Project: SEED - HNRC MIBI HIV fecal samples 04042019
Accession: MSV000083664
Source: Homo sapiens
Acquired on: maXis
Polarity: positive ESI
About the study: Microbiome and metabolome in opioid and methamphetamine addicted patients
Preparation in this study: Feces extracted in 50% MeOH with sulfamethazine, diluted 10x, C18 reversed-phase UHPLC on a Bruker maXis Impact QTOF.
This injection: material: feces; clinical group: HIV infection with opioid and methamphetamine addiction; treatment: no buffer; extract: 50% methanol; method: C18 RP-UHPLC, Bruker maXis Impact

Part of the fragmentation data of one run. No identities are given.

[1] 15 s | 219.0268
148.0626; 100
144.1011; 27
160.0616; 21
128.9999; 10
202.1084; 10
158.0843; 10
121.0504; 9
149.0674; 9
140.1073; 9
140.0706; 8
112.0769; 8
116.0725; 7
138.0572; 7
200.1258; 6
119.0356; 6
129.1104; 6
138.0918; 6
136.0592; 5
72.0812; 4
109.0776; 4
126.0928; 4
186.0752; 4

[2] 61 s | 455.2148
223.0718; 100
195.0767; 76
224.0754; 17
116.0705; 16
294.1442; 11
213.0890; 5
299.1235; 5

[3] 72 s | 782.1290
144.0811; 100
622.0293; 16
161.1081; 15
145.0844; 12

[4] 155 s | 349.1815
349.1823; 100
231.1151; 21
189.0871; 9
129.1036; 5
84.0813; 4
262.1085; 4
175.1149; 4
202.1178; 4

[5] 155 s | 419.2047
191.1052; 100
419.2036; 20
192.1059; 14
287.1643; 12
207.1004; 6
110.0734; 6
150.0638; 5
287.1303; 5
136.0753; 5
116.0697; 4
151.0674; 4

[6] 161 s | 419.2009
189.0885; 100
151.0719; 28
305.1330; 22
191.1016; 15
207.0993; 13
285.1434; 13
215.1016; 12
247.1323; 12
287.1252; 11
249.1077; 11
190.0920; 9
136.0757; 8
178.0921; 8
401.1948; 8
128.0702; 7
301.1435; 7
84.0816; 6
217.1180; 6
194.1286; 5
201.0837; 5
303.1577; 5
345.1711; 5

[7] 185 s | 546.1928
481.2630; 100
403.0955; 44
497.2285; 22
482.2680; 12
385.0841; 8
116.0682; 8
126.0902; 7
84.0810; 7
404.1020; 6
216.1013; 6
244.1295; 5
86.0993; 5
200.1409; 5
239.1015; 5
233.0753; 5
159.0793; 5
155.1154; 4
191.1142; 4
213.1302; 4
292.0588; 4
145.0306; 4
136.0748; 4

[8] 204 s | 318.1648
241.0982; 100
302.0405; 85
188.0702; 58
192.1085; 45
150.0878; 43
242.1037; 43
299.1528; 42
191.1031; 41
145.0183; 36
98.0053; 35
262.1593; 35
138.0911; 35
283.1108; 35
70.0668; 34
196.0970; 33

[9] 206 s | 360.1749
360.1767; 100
220.0292; 29
256.0467; 27
195.0866; 27
126.0897; 25
357.6758; 24
217.1224; 22
238.0368; 22
242.1271; 21
148.0768; 18
138.0939; 18

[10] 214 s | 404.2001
404.1991; 100
156.0109; 23
120.0800; 10
401.6895; 8
108.0426; 7
216.1376; 6
116.0731; 6
233.0736; 5
125.1053; 5
176.1469; 5
363.0971; 5
92.0518; 5
233.1622; 5
166.0856; 5
349.1824; 5
375.1919; 4
133.0831; 4
86.0955; 4
180.1017; 4
134.0627; 4
137.0438; 4

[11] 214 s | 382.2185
233.0696; 100
277.0960; 56
133.0852; 54
189.0433; 47
89.0599; 44
218.0985; 38
359.1794; 34
177.1111; 31
196.0861; 28
240.1122; 26
174.0729; 23
145.0165; 22
262.1256; 21
251.0803; 21
207.0554; 18
227.1042; 17
163.0269; 17
337.1664; 17
180.1004; 16
303.1123; 16
321.1235; 15
365.1462; 14

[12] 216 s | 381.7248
233.0702; 100
89.0592; 66
277.0952; 65
189.0447; 49
359.1804; 41
161.0649; 37
133.0839; 33
218.0944; 32
174.0735; 30
205.0896; 28
145.0166; 28
251.0774; 27
166.0870; 26
359.6826; 26
284.1382; 24
321.1199; 21
177.1121; 20
262.1276; 17
196.0855; 15
191.1026; 14
144.0736; 13
337.1671; 13

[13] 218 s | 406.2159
406.2154; 100
403.7088; 5
233.0690; 3
89.0597; 3
133.0852; 3
172.0061; 3
277.0943; 2
261.1023; 2
403.2082; 2
177.1118; 2
124.0392; 2
189.0419; 2
156.0106; 1
125.1062; 1
108.0431; 1
404.2045; 1
207.0543; 1
144.0773; 1
196.0869; 1
145.0171; 1
200.1396; 1
331.1760; 1

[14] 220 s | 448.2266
448.2256; 100
213.0311; 15
165.0651; 10
180.1005; 9
445.2151; 6
149.0694; 6
220.1684; 5
202.1565; 5
349.1759; 4
120.0802; 4
233.0688; 4
111.0528; 3
156.0134; 3
445.7042; 3
195.0599; 3
232.0934; 3
298.1228; 3
343.1656; 3
164.0683; 3
98.0604; 2
146.0569; 2
94.0675; 2

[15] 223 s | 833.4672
833.4670; 100
540.1836; 1
371.1399; 1
81.0344; 1
133.1015; 1
484.2191; 1
129.1024; 1
120.0764; 1
182.0795; 1
95.0507; 1
183.1464; 1
609.2390; 1
237.1412; 1
408.1925; 1
829.4188; 1
359.2003; 1
361.0858; 1

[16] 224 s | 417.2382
236.1060; 100
107.0489; 86
294.1102; 79
237.1094; 20
252.1013; 18
400.1537; 17
295.1143; 17
130.0627; 13
340.1362; 12
188.0683; 11
341.1348; 10
401.1624; 8
250.1255; 7
205.0970; 7
238.1180; 6
234.0903; 6
306.1143; 6
89.0602; 6
164.0710; 5
296.1217; 5
219.0656; 5
98.0097; 5

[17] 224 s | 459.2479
180.1018; 100
181.1050; 14
157.0603; 11
336.1536; 6
126.0917; 5

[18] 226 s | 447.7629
133.0850; 100
233.0655; 87
177.1093; 73
194.1155; 64
89.0600; 64
214.0163; 59
180.0982; 51
103.0370; 47
150.0887; 41
306.0929; 38
84.0801; 38
151.0850; 37
218.0963; 35
299.1108; 34
120.0815; 31
86.0982; 31
277.0925; 31
325.1601; 30
240.1125; 29
250.1055; 29
129.0559; 28
156.0090; 26

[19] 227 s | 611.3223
611.3214; 100
608.3116; 13
608.8168; 6
609.3157; 4
133.0837; 2
609.8214; 2
481.2613; 2
89.0591; 2
180.1003; 1
345.1773; 1
440.2120; 1
349.1797; 1
525.2826; 1
438.2370; 1
437.2325; 1
173.0760; 1
126.0909; 1
305.1547; 1
110.0705; 1
261.1291; 1
416.1649; 1
217.1009; 1

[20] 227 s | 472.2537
472.2541; 100
469.2427; 5
469.7469; 4
470.2459; 2
133.0849; 2
177.1117; 1
89.0596; 1
144.0776; 1
233.0680; 1
277.0934; 1
262.1221; 1
447.2294; 1
470.7450; 1
180.1027; 1

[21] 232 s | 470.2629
345.1794; 100
470.2625; 70
346.1825; 24
166.0845; 13
344.1712; 11
156.0760; 9
180.1007; 8
468.2998; 6
126.0906; 5
285.1573; 5
347.1846; 4

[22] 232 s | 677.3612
677.3596; 100
674.3510; 11
674.8513; 6
675.3539; 3
133.0854; 2
89.0594; 2
177.1106; 1
437.2321; 1
675.8533; 1
481.2549; 1
305.1583; 1
349.1847; 1
137.0598; 1

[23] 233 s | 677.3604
677.3588; 100
674.3486; 10
674.8538; 6
675.3521; 4
133.0853; 3
89.0593; 2
349.1823; 1
437.2336; 1
675.8522; 1
359.1239; 1
481.2593; 1
393.2110; 1
177.1098; 1
377.1346; 1
343.1622; 1
134.0892; 1
525.2896; 1
287.1451; 1
261.1294; 1
217.1046; 1
652.8419; 1
305.1529; 1

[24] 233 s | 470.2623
345.1782; 100
470.2612; 63
346.1824; 24
166.0847; 8
344.1706; 8
126.0905; 5
285.1588; 5
180.1013; 5

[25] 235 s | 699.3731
699.3719; 100
696.3633; 7
696.8649; 6
133.0853; 3
697.3632; 3
89.0595; 2
525.2829; 1
393.2080; 1
177.1114; 1
481.2582; 1
437.2326; 1
288.0532; 1
697.8644; 1
113.0584; 1
349.1832; 1
261.1269; 1
305.1544; 1
541.2366; 1
540.2369; 1

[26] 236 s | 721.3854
721.3844; 100
718.3751; 10
718.8773; 6
719.3740; 3
133.0855; 3
718.2561; 2
719.8842; 1
89.0592; 1
393.2068; 1
481.2559; 1
177.1117; 1
525.2844; 1
719.2641; 1
392.1989; 1
305.1529; 1
343.1625; 1
349.1837; 1

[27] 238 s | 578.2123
404.1907; 100
405.1949; 26
84.0801; 25
156.0106; 20
421.1945; 15
200.1420; 12
403.1830; 10
334.1242; 9
295.1259; 9
388.1952; 7
560.1981; 7
371.1391; 7
387.1880; 6
216.1371; 6
248.1272; 5
406.1955; 4

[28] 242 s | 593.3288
344.1700; 100
593.3275; 52
343.1628; 49
468.2455; 30
345.1751; 28
469.2509; 25
470.2571; 13
346.1795; 4

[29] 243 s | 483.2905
411.2487; 100
309.1812; 68
481.2151; 63
351.2287; 62
227.1411; 58
369.2379; 56
393.2372; 55
387.2487; 51
383.2545; 50
173.0948; 50
365.2432; 48
311.1972; 45
429.2596; 44
233.1516; 44
351.1919; 42
133.0990; 42
173.1297; 41
327.1917; 40
187.1093; 39
171.1158; 39
412.2520; 39
187.1473; 38

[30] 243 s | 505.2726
505.2723; 100
503.2560; 43
487.2601; 6
488.2666; 2

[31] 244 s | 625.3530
468.2447; 100
622.0225; 94
593.3270; 70
344.1700; 36
594.3298; 33
469.2501; 29
623.0253; 24
301.1522; 14
343.1629; 14
540.0023; 12
345.1749; 9
595.3330; 8
329.1469; 7
470.2532; 7

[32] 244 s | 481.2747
315.2291; 100
309.1820; 73
187.1465; 61
243.1357; 60
375.2492; 57
327.1926; 51
233.1513; 49
161.1315; 47
369.2025; 46
173.1310; 45
145.1001; 45
159.1156; 43
385.2347; 42
323.1977; 42
171.1156; 39
339.2282; 38
351.1923; 38
297.2177; 38
325.2128; 36
303.1561; 35
227.1409; 34
213.1256; 34

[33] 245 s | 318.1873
140.0515; 100
127.0489; 46
214.1165; 34
171.0937; 27
91.0533; 25
131.0841; 21
157.0997; 15
129.0685; 14
117.0688; 14
197.0904; 14
100.0749; 10
141.0548; 8
143.0841; 6
271.1417; 6
99.0180; 4

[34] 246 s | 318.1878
140.0516; 100
127.0491; 48
91.0536; 33
214.1167; 30
171.0935; 26
131.0844; 22
129.0686; 16
157.0997; 15
117.0690; 15
197.0902; 13
100.0749; 12
141.0546; 8
271.1424; 6
143.0843; 6
99.0181; 5
142.0476; 4

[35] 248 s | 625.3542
622.0228; 100
468.2440; 51
593.3278; 41
623.0254; 23
344.1700; 20
469.2480; 20
594.3308; 16
539.9995; 12
343.1618; 7
301.1525; 7
345.1728; 5
477.9833; 5

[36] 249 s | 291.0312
158.9745; 100
160.9719; 54
145.0641; 20
168.1005; 11
108.0799; 9
155.0593; 9
159.9780; 7
117.0690; 6
132.0545; 5

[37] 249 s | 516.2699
516.2702; 100
396.3240; 26
397.3270; 8
126.0917; 2
398.3253; 2
180.1007; 2
168.0994; 1

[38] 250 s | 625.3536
622.0227; 100
623.0264; 25
540.0004; 12
468.2463; 9
593.3256; 6
477.9864; 5
558.0136; 4

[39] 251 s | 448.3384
430.3270; 100
431.3313; 34
128.0694; 15
428.3124; 15
273.2185; 10
448.3372; 7
161.1307; 6
429.3176; 5
255.2089; 5
180.0999; 4

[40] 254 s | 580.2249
407.2133; 100
172.0043; 55
424.1851; 51
202.1581; 47
156.0101; 37
334.1267; 33
406.2061; 31
113.0589; 27
408.2195; 21
389.2027; 20
202.0824; 17
69.0331; 17
84.0802; 16
236.1620; 15
259.1416; 14
257.0929; 14
260.1478; 11
279.1656; 11
124.0389; 11
218.1521; 11
108.0440; 10
578.2104; 10

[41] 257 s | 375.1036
345.0564; 100
375.1022; 20
346.0597; 17
360.0792; 13
299.0519; 9
327.0463; 7
330.0336; 6
302.0386; 4

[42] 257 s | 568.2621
156.0097; 100
245.1621; 29
392.1950; 22
241.0979; 15
202.1570; 11
108.0433; 9
157.0124; 8
129.0685; 7
393.1990; 6
261.1568; 5
120.0797; 5
246.1655; 5
158.0064; 5
189.0996; 5
418.1751; 5
146.0944; 4

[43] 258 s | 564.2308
156.0096; 100
408.1899; 37
245.1620; 23
392.1945; 17
241.0976; 17
113.0582; 15
257.0921; 11
409.1931; 10
69.0332; 10
199.0516; 9
202.1568; 9
108.0431; 9
120.0789; 7
129.0687; 7
146.0943; 7
261.1564; 6
217.1436; 5
164.1051; 5
218.1510; 5
180.1015; 5
84.0801; 4
157.0121; 4

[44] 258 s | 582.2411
156.0095; 100
245.1623; 25
406.2041; 13
129.0543; 13
392.1954; 11
202.1554; 11
261.1567; 11
416.1581; 10
241.0986; 10
108.0426; 9
84.0801; 9
260.1476; 8
246.1641; 8
157.0132; 8
259.1418; 7
146.0952; 7
189.0999; 6
430.1732; 6
418.1719; 6
263.1715; 6
147.0630; 5
158.0059; 5

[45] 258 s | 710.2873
392.1953; 100
554.2457; 98
113.0582; 70
318.0607; 40
156.0100; 34
555.2476; 32
69.0330; 24
241.0977; 23
393.1985; 22
263.1724; 17
707.3763; 15
434.2060; 15
245.1626; 11
394.1940; 10
556.2458; 9
202.1571; 9
336.0710; 9
219.1813; 7
319.0646; 7
593.3266; 6
518.2247; 6
114.0607; 5

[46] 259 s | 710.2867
392.1963; 100
554.2460; 100
113.0587; 68
318.0603; 43
555.2497; 30
393.1970; 28
156.0097; 27
263.1716; 23
241.0996; 19
69.0328; 17
434.2074; 15
593.3270; 13
245.1631; 11
202.1580; 10
254.1016; 9
120.0789; 9
394.2033; 8
286.0919; 8
556.2450; 7
237.1942; 6
336.0718; 5
595.3441; 5

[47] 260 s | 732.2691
732.2697; 100
612.2322; 11
613.2330; 5
576.2335; 2
614.2276; 2
113.0586; 2
570.2131; 1
303.1667; 1
729.3966; 1
263.1748; 1
456.1839; 1
577.2384; 1
595.3456; 1
129.0986; 1
482.1665; 1
486.1949; 1
730.3735; 1
415.2140; 1
156.0087; 1
729.6465; 1
578.2212; 1
602.1926; 1

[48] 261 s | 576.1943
156.0098; 100
422.1717; 88
113.0590; 81
406.1764; 72
420.1852; 57
172.0052; 50
84.0789; 40
261.1537; 36
421.1890; 29
69.0328; 26
549.2635; 26
260.1479; 25
407.2189; 23
263.1711; 23
424.1827; 23
146.0951; 20
390.2160; 20
202.1575; 19
120.0792; 19
108.0423; 18
278.1588; 18
125.1062; 17

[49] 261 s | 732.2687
732.2692; 100
612.2264; 16
730.2702; 8
613.2415; 6
180.1031; 5
532.2329; 4
596.3503; 3
576.2214; 3
729.3057; 3
614.2360; 3
533.2608; 3
672.2486; 2
595.3472; 2
642.2411; 2
730.3763; 2
482.1700; 2
470.2654; 2
558.2017; 2
110.0700; 2
427.0911; 2
301.1526; 2
499.2001; 1

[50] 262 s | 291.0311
158.9742; 100
160.9714; 54
145.0628; 10
132.0562; 10
117.0683; 10
107.0479; 5

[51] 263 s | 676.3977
676.3986; 100
551.3123; 10
552.3191; 3
259.1402; 2
180.1007; 1
113.0575; 1
303.1672; 1
343.1628; 1
156.0115; 1
266.1002; 1
609.3798; 1
260.1401; 1
426.2352; 1
129.1022; 1
168.1008; 1
673.2702; 1
508.2716; 1
192.1017; 1
674.2273; 1
162.0918; 1
245.1651; 1
120.0778; 1

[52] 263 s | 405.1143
98.0055; 100
375.0667; 86
127.0483; 55
214.1167; 39
361.1873; 28
116.0154; 27
405.1117; 26
197.0890; 24
376.0692; 18
304.1400; 13
100.0747; 13
91.0520; 13
357.0553; 13
390.0897; 12
131.0839; 11
172.0406; 11
117.0683; 10
140.0513; 10
303.1142; 9
260.1034; 9
203.0829; 9
389.0798; 9

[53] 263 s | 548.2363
156.0098; 100
202.1570; 51
241.0981; 50
392.1939; 49
113.0582; 39
320.1449; 31
393.2345; 26
299.1701; 25
69.0330; 22
300.1778; 22
375.2320; 19
157.0099; 18
245.1651; 18
423.2522; 17
208.0932; 16
120.0782; 15
504.2511; 14
376.2001; 12
393.1989; 11
394.2390; 11
158.0064; 9
203.1605; 9

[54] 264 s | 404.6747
98.0047; 100
127.0485; 51
214.1159; 31
116.0152; 25
361.1872; 23
197.0898; 19
131.0830; 17
100.0749; 15
304.1373; 14
117.0685; 13
91.0534; 12
172.0401; 10
260.1031; 9
203.0811; 8
375.0656; 8
154.0308; 8
252.1721; 8
362.1872; 7
143.0833; 7
99.0119; 5
128.0521; 5
129.0668; 5

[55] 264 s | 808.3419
606.2665; 100
607.2690; 42
808.3408; 17
608.2687; 10
545.2509; 9
562.2780; 9
491.2583; 8
448.2535; 7
98.0045; 7
446.2390; 5
463.2643; 4

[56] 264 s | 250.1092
182.0472; 100
134.0446; 40
165.0199; 14
194.0459; 10
183.0490; 9
140.0240; 4

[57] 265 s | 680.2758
524.2357; 100
392.1950; 97
288.0494; 58
113.0586; 50
156.0096; 36
525.2363; 29
241.0963; 25
393.1978; 24
69.0329; 22
263.1729; 13
526.2377; 10
245.1603; 10
146.0941; 9
289.0546; 8
120.0797; 8
202.1565; 8
224.0889; 8
434.2048; 7
240.0836; 7
192.0993; 7
268.1129; 6
266.0999; 6

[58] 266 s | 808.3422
606.2672; 100
607.2683; 39
808.3401; 18
622.2604; 12
608.2645; 12
545.2537; 11
562.2766; 10
98.0044; 9
448.2549; 7
491.2594; 7
214.1163; 6
623.2626; 6
100.0738; 5
446.2393; 5
463.2647; 4
561.2488; 4

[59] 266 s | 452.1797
156.0087; 100
450.2919; 24
404.2871; 19
108.0422; 16
157.0143; 12
136.0735; 11
431.3274; 10
92.0492; 10
168.1013; 10
181.1015; 9
241.0945; 8
162.0867; 8
158.0049; 8
218.1478; 7
386.2748; 7
405.2873; 6
389.2834; 6
329.1409; 6
287.1746; 5
237.1575; 5
408.3177; 5
432.3317; 5

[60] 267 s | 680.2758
524.2352; 100
392.1952; 96
288.0508; 71
113.0582; 61
156.0098; 38
69.0329; 30
525.2384; 25
241.0966; 22
393.1980; 20
263.1730; 12
526.2359; 9
245.1612; 9
289.0524; 8
434.2046; 8
202.1562; 8
224.0903; 8
164.1054; 7
373.1410; 7
268.1153; 6
394.1959; 6
240.0844; 6
266.1008; 6

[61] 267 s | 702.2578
702.2581; 100
612.2264; 4
546.2154; 2
613.2291; 2
699.2559; 2
334.2167; 1
547.2167; 1
180.1011; 1
700.2481; 1
208.1306; 1
210.1083; 1
699.7505; 1
335.1911; 1
280.1161; 1
341.1794; 1
219.1204; 1
596.3385; 1
572.1987; 1
328.1111; 1
304.1687; 1
415.1750; 1
266.0987; 1

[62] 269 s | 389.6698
98.0048; 100
156.0099; 81
125.1061; 59
127.0482; 35
146.0942; 22
91.0514; 20
252.1705; 17
214.1157; 17
140.0156; 17
361.1876; 16
100.0735; 16
197.0887; 15
217.1436; 15
116.0150; 15
131.0831; 13
120.0800; 12
117.0692; 11
84.0810; 10
138.0334; 10
325.0684; 10
253.1787; 10
108.0438; 9

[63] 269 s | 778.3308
606.2674; 100
747.3613; 53
607.2687; 42
778.3311; 30
748.3638; 21
98.0047; 16
622.2794; 14
545.2515; 14
491.2603; 12
448.2545; 12
580.2867; 12
562.2766; 11
446.2389; 9
282.0898; 9
411.2207; 8
608.2654; 8
100.0754; 8
595.3432; 8
296.1276; 8
519.1989; 6
463.2641; 6
546.2567; 5
